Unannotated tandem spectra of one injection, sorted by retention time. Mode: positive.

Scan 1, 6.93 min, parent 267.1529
199.136 100
265.135 77
195.176 69
110.103 68
249.153 65
157.140 64
163.141 55
251.246 41

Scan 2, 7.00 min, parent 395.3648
395.359 100
337.100 30
377.326 24
159.119 23
95.086 20
133.096 20
145.105 20
207.124 18
378.327 16
393.295 16
331.186 16
273.253 16
213.167 15
157.092 14
209.132 14
95.067 14
109.103 13
111.106 13
99.083 13
380.348 12
173.130 11
297.242 11
301.284 11
330.328 11
339.251 11
241.152 10
289.295 10
393.241 10

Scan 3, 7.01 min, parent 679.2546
365.135 100
337.104 51
366.138 20
338.109 12
677.482 5

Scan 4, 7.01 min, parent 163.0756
163.078 100
105.035 36
139.992 10
106.042 10

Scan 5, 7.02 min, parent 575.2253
365.136 100
337.100 100
261.104 31
366.137 18
338.106 15
573.384 13
573.314 12
367.143 12
233.075 10
339.111 9
573.423 8
262.107 7
227.139 7
366.095 6
90.871 5
89.067 5
556.359 5
243.111 5
227.104 4

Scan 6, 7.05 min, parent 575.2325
365.140 100
337.105 72
261.105 49
366.139 41
338.109 22
573.396 14
573.319 13
337.046 11
262.096 7
339.113 7
338.055 6
233.071 6
385.259 5
573.179 5
337.304 5
163.072 5
279.162 5
111.081 5
571.648 5
262.115 5
411.337 4
261.053 4

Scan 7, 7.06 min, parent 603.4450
365.137 100
261.111 25
366.143 13
366.114 7
261.081 6
601.221 5
291.198 5
587.413 5
169.194 5
344.044 5
375.192 5
363.271 5
319.277 5
262.124 4
368.125 4
149.057 4
601.420 4
369.278 4
303.202 4
243.088 4
393.255 4

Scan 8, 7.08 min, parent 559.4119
559.415 100
557.414 4
261.078 4
233.048 3
557.345 3
337.165 3
557.467 3
195.090 2
534.483 2
543.399 2
299.159 2
521.444 2
167.106 2
175.041 2
515.389 2
556.369 2
525.316 2
261.123 2
461.262 2
260.998 2
107.084 2
281.154 2
393.188 2
441.273 2
163.070 2
221.101 2
280.096 2
337.101 2

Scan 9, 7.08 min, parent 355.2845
355.280 100
353.262 26
313.287 19
225.074 9
109.097 9
195.104 9
183.102 8
301.245 8
79.023 8
223.174 7
280.242 7
125.060 7
349.309 7
337.278 7
295.269 6
331.315 6
179.069 5
253.239 5
263.197 5
181.083 5
259.257 4
339.232 4
213.205 4
299.152 4
337.223 3

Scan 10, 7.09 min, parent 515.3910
515.391 100
513.385 11
513.332 5
111.079 4
307.261 3
217.075 3
337.115 3
85.104 3
117.096 3
235.149 3
389.167 3
499.356 3
285.157 3
307.151 2
176.092 2
150.068 2
201.143 2
261.127 2
264.222 2
275.083 2
443.317 2
143.104 2
199.117 2
307.205 2
359.220 2
233.072 2
471.341 2
182.118 2

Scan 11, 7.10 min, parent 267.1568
267.153 100
265.143 11
191.043 10
105.076 9
109.100 9
99.074 8
248.245 6
249.143 6
225.026 6
249.222 3

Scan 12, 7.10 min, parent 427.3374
427.334 100
355.212 15
411.370 11
281.141 9
225.079 8
409.311 8
381.339 8
225.038 7
173.096 7
259.177 7
97.067 6
299.148 6
425.141 5
199.107 5
103.090 5
425.274 5
226.020 5
197.079 5
243.079 5
401.058 5
157.105 5
153.135 5
121.094 5
295.225 5
137.136 4
410.349 4
226.076 4
393.369 4

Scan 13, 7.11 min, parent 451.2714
451.269 100
133.087 14
449.276 10
449.316 10
435.306 9
395.210 8
374.323 7
413.272 7
211.092 7
307.248 6
325.269 6
386.318 6
115.058 5
315.196 5
449.378 5
192.109 5
243.138 5
367.291 5
125.044 5
191.172 5
127.151 5
187.115 5
333.197 4
275.166 4
326.288 4
272.260 4
227.136 4
239.146 4

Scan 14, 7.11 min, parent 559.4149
559.418 100
557.376 5
413.288 4
194.096 4
275.141 3
539.367 3
133.088 3
349.288 3
277.179 3
313.186 3
513.267 3
121.107 3
493.353 3
440.313 3
261.149 2
311.108 2
323.123 2
542.357 2
275.107 2
216.125 2
557.313 2
351.206 2
557.275 2
337.104 2
430.321 2
382.173 2
497.295 2
514.334 2

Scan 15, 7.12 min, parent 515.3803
261.111 100
133.090 61
233.075 56
261.079 48
513.396 42
423.061 38
305.165 38
163.049 33
159.111 32
189.067 30
220.089 30
163.113 29
513.310 29
321.186 29
422.043 27
221.151 26
339.103 26
347.152 25
435.128 25
109.104 24
246.119 24
441.238 23
413.315 23
337.176 22
282.170 21
303.187 21
397.192 21
359.272 21

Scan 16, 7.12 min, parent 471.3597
261.101 100
469.324 67
243.173 42
453.347 40
235.183 39
435.313 39
469.272 38
349.293 38
451.345 37
163.054 37
166.971 36
294.281 36
201.114 35
235.124 34
126.068 34
301.057 34
411.270 34
97.066 33
190.134 32
247.249 30
339.223 29
353.313 28
203.139 27
435.343 27
233.069 27
235.104 27
123.107 26
307.171 26

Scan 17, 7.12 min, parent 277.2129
277.210 100
275.281 19
219.977 17
160.119 15
275.230 10
233.230 6

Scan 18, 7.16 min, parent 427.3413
427.336 100
425.331 6
155.099 5
105.025 5
398.218 5
109.067 4
196.123 4
162.075 4
239.179 4
286.274 4
242.164 3
272.149 3
167.109 3
165.163 3
269.188 3
283.254 3
235.235 3
177.139 3
243.084 3
309.213 3
352.194 3
171.098 3
216.021 3
383.347 3
403.848 3
241.124 2
410.321 2
307.181 2

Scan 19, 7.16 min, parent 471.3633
471.363 100
261.111 28
261.090 14
455.361 7
245.131 6
94.057 5
227.077 5
262.109 5
341.252 5
301.215 4
469.360 4
125.102 4
190.118 4
197.118 4
187.095 4
227.126 4
266.188 4
455.209 4
437.330 4
125.059 4
419.327 4
469.297 3
121.100 3
249.224 3
435.353 3
283.099 3
456.357 3
371.310 3

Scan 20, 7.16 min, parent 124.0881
124.088 100
123.080 28
124.043 22

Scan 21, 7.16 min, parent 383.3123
383.309 100
299.243 7
195.126 6
271.201 6
365.287 6
242.150 6
345.185 6
287.208 5
299.276 5
301.280 5
168.110 5
363.285 5
225.146 5
197.013 4
268.171 4
380.985 4
237.213 4
327.289 4
273.185 4
381.271 4
351.234 3
381.229 2
227.070 2
232.172 2

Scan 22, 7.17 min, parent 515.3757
233.073 100
441.196 94
513.313 90
513.211 89
251.968 66
155.088 64
255.128 61
400.240 58
445.223 58
352.221 55
307.185 51
334.224 51
91.064 49
253.151 49
283.153 45
299.247 41
327.243 41
510.921 31
305.125 30
306.324 24
256.158 20
486.668 20

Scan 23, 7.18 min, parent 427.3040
175.113 100
217.200 69
237.156 69
243.140 69
321.220 65
269.198 64
299.107 62
411.347 62
355.183 58
425.707 58
425.338 53
225.058 52
171.070 51
145.103 49
161.123 49
165.086 49
185.134 49
289.235 49
303.243 48
425.297 48
131.086 45
366.136 45
263.209 44
301.207 40
381.300 40
237.038 34
391.348 34
368.208 25

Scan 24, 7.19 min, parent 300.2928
282.231 100
107.085 97
234.084 95
203.147 92
282.283 89
298.195 84
123.117 77
197.141 74
145.089 71
298.277 68
226.099 66
275.121 63
246.239 61
258.237 52

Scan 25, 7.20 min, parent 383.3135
383.315 100
101.001 7
101.026 7
127.095 7
200.137 7
353.124 7
325.187 7
327.288 7
381.138 5
193.159 5
281.257 5
171.108 5
366.316 4
102.038 4
339.295 3
365.309 3
381.351 3
241.183 3
185.136 2
237.111 1

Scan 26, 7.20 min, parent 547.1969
337.106 100
545.408 16
233.075 12
338.110 11
545.352 7
545.305 6
261.115 6
528.378 5
262.104 4
265.226 4

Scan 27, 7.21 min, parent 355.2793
355.278 100
163.144 18
113.071 17
331.307 16
297.062 15
135.123 14
331.276 13
254.159 12
338.336 11
247.199 10
325.192 10
339.171 10
283.256 10
247.251 9
147.093 9
291.221 8
164.974 8
335.255 8
353.229 7
267.217 6
267.266 6
95.081 6
353.292 6
336.258 5

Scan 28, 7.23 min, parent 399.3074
399.306 100
397.343 22
397.262 14
397.208 12
257.202 9
232.996 9
99.065 8
379.275 8
233.156 8
293.288 8
161.125 7
219.144 7
284.259 7
357.272 6
183.068 6
382.376 6
213.168 6
317.324 5
379.347 5
111.084 5
261.074 4

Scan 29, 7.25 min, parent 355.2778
355.280 100
353.232 17
313.285 11
117.073 11
163.073 11
331.242 10
265.248 9
339.292 8
179.070 7
335.307 7
127.108 6
258.235 6
310.319 6
336.257 6
273.253 6
308.294 6
331.288 6
337.310 6
125.099 6
333.320 6
167.102 5
99.062 5
337.280 5
353.276 5
332.307 4
339.253 4
353.192 2

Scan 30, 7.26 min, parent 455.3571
421.353 100
439.368 99
439.313 66
419.345 43
413.404 34
437.344 34
240.178 31
97.105 31
227.149 30
175.102 28
246.075 27
253.189 26
395.382 26
337.283 25
127.144 24
218.921 23
307.179 23
377.330 23
217.200 23
113.135 23
421.302 23
437.303 23
436.312 22
211.155 22
272.174 22
401.344 22
295.129 21
95.081 21

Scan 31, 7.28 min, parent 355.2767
355.281 100
353.306 22
332.300 20
339.322 18
95.017 17
331.292 17
338.265 16
353.280 16
180.106 15
350.312 13
331.175 13
339.282 13
95.088 12
246.229 11
353.233 10
332.240 10
319.272 10
263.228 8
336.390 4
349.310 4
332.364 4

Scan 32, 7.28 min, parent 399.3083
399.305 100
397.301 24
263.224 17
220.131 15
189.130 14
233.228 14
181.102 13
93.068 13
219.161 12
231.084 12
226.162 12
205.189 11
269.108 11
99.075 11
219.135 10
95.081 10
397.344 10
123.039 10
168.999 10
133.086 9
203.176 9
254.239 9
217.154 9
372.339 8
261.073 8
379.328 8
286.086 8
297.220 8

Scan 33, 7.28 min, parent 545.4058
337.098 100
545.403 65
233.075 31
338.111 13
543.371 11
484.340 9
191.103 7
269.144 7
333.236 6
427.248 6
543.285 6
223.103 6
338.067 6
483.339 6
133.094 5
267.157 5
123.063 5
287.217 5
543.258 5
357.224 5
543.418 5
506.328 5
277.179 4
339.267 4
360.190 4
234.074 4
227.129 4
230.119 4

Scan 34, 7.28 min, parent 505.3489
505.352 100
502.391 14
503.370 13
161.066 9
502.340 8
503.305 8
224.111 8
231.141 8
101.060 7
158.111 7
238.143 7
186.049 6
502.295 6
217.048 6
297.231 6
487.373 6
268.164 6
281.169 5
395.285 5
177.119 5
347.221 4
133.086 4
349.175 4
254.198 4
283.703 4
467.347 4
503.234 4
384.294 3

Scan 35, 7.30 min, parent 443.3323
443.336 100
233.085 35
441.316 29
427.357 21
233.057 14
429.307 12
95.085 11
205.083 11
424.387 9
217.928 8
441.196 8
297.173 7
385.314 7
423.351 7
163.148 7
237.175 7
441.233 7
275.089 6
407.334 6
419.244 6
187.155 6
165.117 6
169.121 6
179.066 6
315.111 6
425.335 6
121.072 6
266.249 6

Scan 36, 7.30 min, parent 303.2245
145.082 100
245.134 25
201.117 22
89.066 19
249.162 17
219.124 16
89.019 9

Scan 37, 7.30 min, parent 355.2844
279.234 100
331.286 98
265.261 93
353.102 82
353.265 80
191.170 68
333.316 68
313.282 64
229.174 56
222.048 54
129.056 48
273.238 48
183.142 44
263.228 43
233.195 38
199.968 35
247.244 34
283.281 25
247.846 19
302.110 17
109.092 12

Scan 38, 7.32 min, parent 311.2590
294.298 100
141.064 96
295.191 92
205.101 91
177.170 73
107.044 72
85.099 71
97.098 68
105.073 68
234.235 68
153.127 65
293.287 59
275.253 58
269.217 53
239.245 46
164.153 42
297.251 42

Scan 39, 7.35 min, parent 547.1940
337.105 100
233.079 19
545.372 16
338.096 15
545.398 11
267.121 8
337.049 7
249.026 6
186.101 6
311.264 6
183.123 6
234.091 6
336.169 5
342.283 5
109.062 5
277.221 5
383.254 5
215.122 5
485.331 5
189.120 4
471.228 4
227.142 4
339.094 4
529.250 4

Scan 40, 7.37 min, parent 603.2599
365.124 100
261.112 43
366.138 33
601.444 19
601.258 17
395.212 14
296.227 13
453.300 13
601.302 13
99.077 12
401.217 12
119.085 11
514.287 11
429.304 11
337.107 10
169.099 10
526.337 10
315.237 10
366.037 10
504.374 10
93.072 9
124.946 9
247.154 9
365.015 9
250.167 9
226.948 8
295.157 8
351.132 8

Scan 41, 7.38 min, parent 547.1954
337.106 100
338.108 21
233.080 17
545.397 12
234.046 8
300.276 7
545.329 7
166.052 7
95.049 6
399.192 6
222.128 6
339.104 5
373.209 5
175.082 5
289.136 5
119.071 5
219.093 4
261.089 4
308.154 4
302.045 4
336.142 4
194.119 4
260.058 4
338.033 4
288.945 4

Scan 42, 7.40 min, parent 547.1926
337.107 100
338.109 16
338.080 15
339.104 9
337.042 8
233.081 8
261.085 7
347.866 6
433.777 6
213.026 5
475.365 5
545.379 5
365.159 5
381.166 5
429.136 5
434.212 4
545.436 4
359.292 4
365.079 4
545.198 4
89.063 4
544.377 4

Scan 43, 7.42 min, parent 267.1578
267.155 100
265.197 16
249.155 14
251.190 6
159.112 5

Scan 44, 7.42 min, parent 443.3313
443.335 100
441.337 36
233.073 20
441.291 18
133.101 17
233.004 17
333.085 15
149.134 14
389.173 14
187.087 14
143.110 12
201.162 12
113.092 12
225.130 11
287.181 11
324.261 11
234.089 11
441.396 11
199.109 10
423.314 10
143.070 10
269.232 9
284.201 9
293.180 9
408.336 9
165.051 8
259.043 8
185.106 8

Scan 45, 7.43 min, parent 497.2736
497.273 100
295.233 28
495.324 18
109.098 16
195.148 14
441.217 13
173.114 13
495.256 12
118.076 10
397.261 10
296.221 10
495.226 10
385.150 10
458.341 10
179.076 9
338.090 9
229.137 9
301.207 9
183.185 9
200.096 8
378.317 8
177.115 8
235.133 8
219.175 8
277.142 8
279.249 8
329.086 8
377.217 7

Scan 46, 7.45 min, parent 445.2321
443.323 100
445.227 89
203.018 22
143.101 21
425.337 20
316.147 20
175.027 19
411.319 18
221.113 17
234.076 17
223.208 16
343.216 15
399.327 15
175.147 15
258.983 14
275.254 14
221.005 13
171.104 13
317.204 13
161.022 12
233.033 12
191.110 12
298.055 12
443.199 11
315.138 11
187.111 11
233.080 11
410.357 11

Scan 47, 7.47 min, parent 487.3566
487.358 100
485.333 21
167.056 16
249.158 13
163.030 12
275.127 12
221.052 11
200.114 11
402.251 11
295.219 9
431.225 9
279.096 7
453.328 7
401.170 4

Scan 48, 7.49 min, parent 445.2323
443.335 100
445.232 97
233.083 31
443.254 23
389.164 22
179.067 19
233.063 16
425.323 16
337.202 15
427.333 15
390.160 15
279.243 14
205.189 14
130.056 13
221.229 13
235.120 13
286.135 13
426.304 12
163.074 12
329.292 11
385.366 11
177.155 11
226.163 11
228.153 10
237.135 10
135.062 10
189.129 10
341.311 10

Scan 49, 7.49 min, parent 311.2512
311.254 100
149.062 29
309.209 28
213.179 25
149.135 24
293.224 22
107.085 20
239.140 20
299.276 16
275.174 11
160.146 9

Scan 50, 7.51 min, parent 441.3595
205.201 100
423.322 85
423.367 85
231.160 69
233.077 67
189.166 55
203.179 55
163.112 53
297.225 53
299.256 53
126.138 52
133.104 52
217.192 49
425.331 49
227.169 49
121.100 47
263.239 46
307.242 46
279.221 46
135.123 45
439.322 44
201.171 44
240.225 40
137.131 38
165.164 38
167.142 38
115.079 37
215.175 37

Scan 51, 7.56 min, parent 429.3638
429.364 100
411.348 39
229.158 20
391.353 20
427.326 20
109.105 20
345.276 19
247.247 19
427.143 16
281.137 15
107.092 15
133.097 15
126.056 15
373.225 15
370.309 15
393.307 15
177.124 14
185.131 13
285.197 13
394.355 13
395.350 13
427.191 13
193.115 13
327.267 13
107.890 12
187.140 12
221.205 10
295.245 10

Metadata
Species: Homo sapiens
Mass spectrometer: maXis
Clinical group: deceased
Material: skin swab
Method: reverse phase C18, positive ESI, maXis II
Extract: 80% methanol
Treatment: decomposition of donor body outdoors
Data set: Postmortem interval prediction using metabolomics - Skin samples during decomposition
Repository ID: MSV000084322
